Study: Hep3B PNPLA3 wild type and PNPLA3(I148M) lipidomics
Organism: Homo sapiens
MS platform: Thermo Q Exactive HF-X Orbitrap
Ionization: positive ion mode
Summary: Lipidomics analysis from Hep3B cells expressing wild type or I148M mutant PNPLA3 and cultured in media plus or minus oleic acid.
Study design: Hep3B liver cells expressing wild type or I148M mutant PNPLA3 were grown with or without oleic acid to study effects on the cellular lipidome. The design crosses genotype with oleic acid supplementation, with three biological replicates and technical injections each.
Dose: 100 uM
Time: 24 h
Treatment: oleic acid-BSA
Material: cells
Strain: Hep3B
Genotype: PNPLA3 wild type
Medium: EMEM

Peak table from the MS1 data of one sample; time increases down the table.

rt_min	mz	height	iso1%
21.86	1937.7780	1.5e6	-
21.86	737.6963	1.2e6	-
21.86	210.4239	1.0e6	-
21.88	1036.9264	6.5e6	-
21.88	751.6369	3.1e6	46
21.88	1034.9113	2.7e6	64
21.88	864.8393	2.5e6	61
21.88	665.6247	1.7e6	-
21.88	730.6607	1.5e6	-
21.88	760.6742	1.5e6	-
21.88	723.5116	1.4e6	-
21.88	1996.8562	1.1e6	-
21.88	739.7037	1.1e6	-
21.88	1312.1904	8.2e5	-
21.88	639.5819	7.6e5	-
21.88	878.8140	6.2e5	-
21.89	1411.2965	1.6e6	134
21.89	1349.2707	1.1e6	-
21.89	713.6533	1.1e6	-
21.91	1612.4985	3.6e6	64
21.91	214.3548	1.7e6	-
21.91	659.5985	1.5e6	-
21.91	631.5662	1.1e6	-
21.91	1008.8966	1.1e6	-
21.91	546.2849	9.9e5	-
21.91	686.6571	8.8e5	-
21.91	408.3684	7.6e5	-
21.92	603.5343	8.7e6	49
21.92	1007.8410	6.5e6	81
21.92	977.9137	5.9e6	70
21.92	996.0335	5.8e6	-
21.92	1028.9582	4.7e6	69
21.92	1027.9384	2.9e6	-
21.92	246.7228	2.0e6	-
21.92	1026.9417	1.7e6	-
21.92	246.7305	1.6e6	-
21.92	969.8878	1.6e6	-
21.92	246.9737	1.4e6	-
21.92	246.9810	1.1e6	-
21.92	703.6558	1.0e6	-
21.94	214.3505	2.5e6	-
21.94	700.6070	1.9e6	-
21.94	968.8835	1.3e6	-
21.94	290.2688	9.3e5	-
21.95	577.5189	8.5e6	44
21.95	665.5983	3.8e6	-
21.95	384.3259	1.5e6	-
21.95	961.4416	1.4e6	278
21.95	1626.5147	1.4e6	51
21.95	240.2191	1.3e6	-
21.95	240.2262	1.3e6	-
21.95	537.5353	6.6e5	-
21.97	981.8243	7.4e6	61
21.97	952.2534	3.2e6	-
21.97	969.6594	3.1e6	-
21.97	953.2390	2.0e6	-
21.97	371.3675	1.9e6	-
21.97	970.6779	1.9e6	-
21.97	1335.2661	1.4e6	106
21.97	954.2267	9.2e5	-
21.98	1877.7431	4.4e6	134
21.98	1321.2510	3.4e6	70
21.98	1295.2340	2.5e6	111
21.98	718.6464	2.5e6	58
21.98	1599.4970	2.0e6	75
22.00	657.5930	3.3e6	-
22.00	666.6016	2.1e6	-
22.00	551.5034	1.8e6	44
22.00	633.5820	1.4e6	64
22.00	496.4208	8.9e5	-
22.01	1010.9106	7.9e6	72
22.01	683.6085	4.5e6	-
22.01	1036.9268	3.7e6	-
22.01	968.8619	1.2e6	-
22.01	1411.2975	9.1e5	-
22.01	714.6553	8.8e5	-
22.01	371.3574	8.3e5	-
22.01	512.3008	7.9e5	-
22.01	1005.8574	7.0e5	-
22.03	663.6178	1.0e6	-
22.03	1716.5606	1.0e6	-
22.03	352.2457	8.9e5	-
22.03	1689.5436	8.6e5	109
22.03	935.7946	8.4e5	-
22.04	990.9057	7.3e6	72
22.04	955.8091	3.8e6	67
22.04	935.9718	1.1e6	-
22.06	798.7120	4.3e6	59
22.06	1851.7272	2.2e6	120
22.06	926.5807	1.4e6	-
22.06	943.2894	1.4e6	-
22.06	760.6943	1.1e6	-
22.06	927.5718	9.3e5	-
22.06	944.3076	7.8e5	-
22.06	1079.9451	6.2e5	-
22.07	1038.9416	4.7e6	81
22.07	635.5973	4.4e6	44
22.07	1064.9578	3.7e6	72
22.07	1826.7129	1.5e6	63
22.07	760.5842	1.4e6	45
